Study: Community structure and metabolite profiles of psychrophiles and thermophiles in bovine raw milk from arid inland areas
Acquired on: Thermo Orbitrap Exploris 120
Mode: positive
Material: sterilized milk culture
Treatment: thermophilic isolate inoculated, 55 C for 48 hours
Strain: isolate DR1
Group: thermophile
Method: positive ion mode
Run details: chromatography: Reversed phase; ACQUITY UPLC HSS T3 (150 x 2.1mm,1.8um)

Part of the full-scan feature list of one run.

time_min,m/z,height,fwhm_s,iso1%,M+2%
6.78,269.248,2.3e5,5,-,-
6.78,420.089,2.2e5,3,-,-
6.78,631.953,1.8e5,4,-,-
6.78,434.307,1.7e5,8,-,-
6.78,371.223,1.5e5,3,-,-
6.78,138.996,1.5e5,10,-,-
6.78,519.282,1.4e5,2,-,-
6.78,468.391,1.2e5,2,-,-
6.78,523.117,1.2e5,3,-,-
6.78,152.007,4.9e5,2,-,-
6.78,717.527,4.8e5,43,-,-
6.78,359.070,4.1e5,3,-,-
6.78,547.272,3.8e5,6,-,-
6.78,303.007,3.5e5,3,-,-
6.78,789.621,2.8e5,41,57,-
6.78,459.331,2.6e5,5,-,-
6.78,740.524,2.6e5,35,-,-
6.78,498.402,2.5e5,7,-,-
6.78,340.395,2.5e5,6,-,-
6.78,744.555,2.3e5,21,-,-
6.78,852.608,2.3e5,6,-,-
6.78,546.490,2.1e5,18,-,-
6.78,235.206,2.0e5,25,-,-
6.78,498.769,2.0e5,3,-,-
6.78,498.268,2.0e5,3,-,-
6.78,502.273,1.8e5,3,-,-
6.78,802.689,1.7e5,5,-,-
6.78,489.315,1.3e5,2,-,-
6.79,571.327,5.1e5,3,40,-
6.79,790.555,4.7e5,3,49,-
6.79,494.843,3.8e5,9,-,-
6.79,795.509,2.9e5,3,45,-
6.79,670.636,2.8e5,33,-,-
6.79,612.418,2.7e5,9,-,-
6.79,280.264,2.6e5,4,-,-
6.79,566.372,2.1e5,2,-,-
6.79,514.880,1.9e5,9,-,-
6.79,379.085,1.8e5,2,-,-
6.79,200.552,1.8e5,2,-,-
6.79,536.893,1.7e5,1,-,-
6.79,738.507,1.6e5,3,-,-
6.79,496.422,1.5e5,11,-,-
6.79,748.620,1.2e5,2,-,-
6.79,327.383,3.4e5,7,-,-
6.79,492.365,3.0e5,5,-,-
6.79,183.139,2.0e5,2,-,-
6.79,589.521,1.8e5,20,-,-
6.79,584.475,1.4e5,5,-,-
6.79,655.608,1.3e5,6,-,-
6.79,116.071,1.2e5,4,-,-
6.80,518.781,2.1e5,3,-,-
6.80,759.575,1.8e5,2,-,-
6.80,558.439,1.4e5,2,-,-
6.80,397.348,1.2e5,4,-,-
6.80,424.453,1.1e5,3,-,-
6.80,751.482,5.3e5,2,43,-
6.80,341.362,2.4e5,15,-,-
6.80,609.342,2.1e5,2,-,-
6.80,609.940,2.0e5,9,-,-
6.80,771.516,1.6e5,19,-,-
6.80,920.595,1.5e5,8,-,-
6.80,137.988,1.4e5,2,-,-
6.80,244.264,1.2e5,2,-,-
6.80,396.372,1.4e5,4,-,-
6.80,671.639,1.3e5,8,-,-
6.80,855.714,1.3e5,2,-,-
6.80,517.424,1.2e5,2,-,-
6.80,883.540,1.2e5,2,-,-
6.80,392.190,1.1e5,1,-,-
6.81,730.540,1.9e5,28,-,-
6.81,556.532,1.6e5,8,-,-
6.81,392.342,1.2e5,2,-,-
6.81,454.375,2.3e5,10,-,-
6.81,364.204,1.6e5,4,-,-
6.81,824.655,1.4e5,3,-,-
6.81,711.523,1.4e5,2,-,-
6.81,480.310,1.2e5,3,-,-
6.81,183.989,1.2e5,6,-,-
6.82,847.619,1.9e5,1,-,-
6.82,110.519,1.4e5,3,-,-
6.82,343.287,1.3e5,2,-,-
6.82,215.126,1.3e5,3,-,-
6.82,124.093,1.2e5,3,-,-
6.82,414.359,1.2e5,2,-,-
6.82,519.440,9.5e4,1,-,-
6.82,279.233,4.3e5,4,-,-
6.82,688.523,2.1e5,9,-,-
6.82,339.209,1.6e5,2,-,-
6.82,692.517,1.2e5,3,-,-
6.83,235.170,4.2e5,2,-,-
6.83,609.439,3.3e5,7,-,-
6.83,718.535,2.6e5,14,-,-
6.83,492.867,2.2e5,5,-,-
6.83,850.826,2.1e5,11,-,-
6.83,728.989,1.6e5,7,-,-
6.83,529.333,1.5e5,7,-,-
6.83,214.217,5.8e5,3,-,-
6.83,611.916,3.2e5,10,-,-
6.83,495.345,2.3e5,9,-,-
6.83,343.150,2.0e5,3,-,-
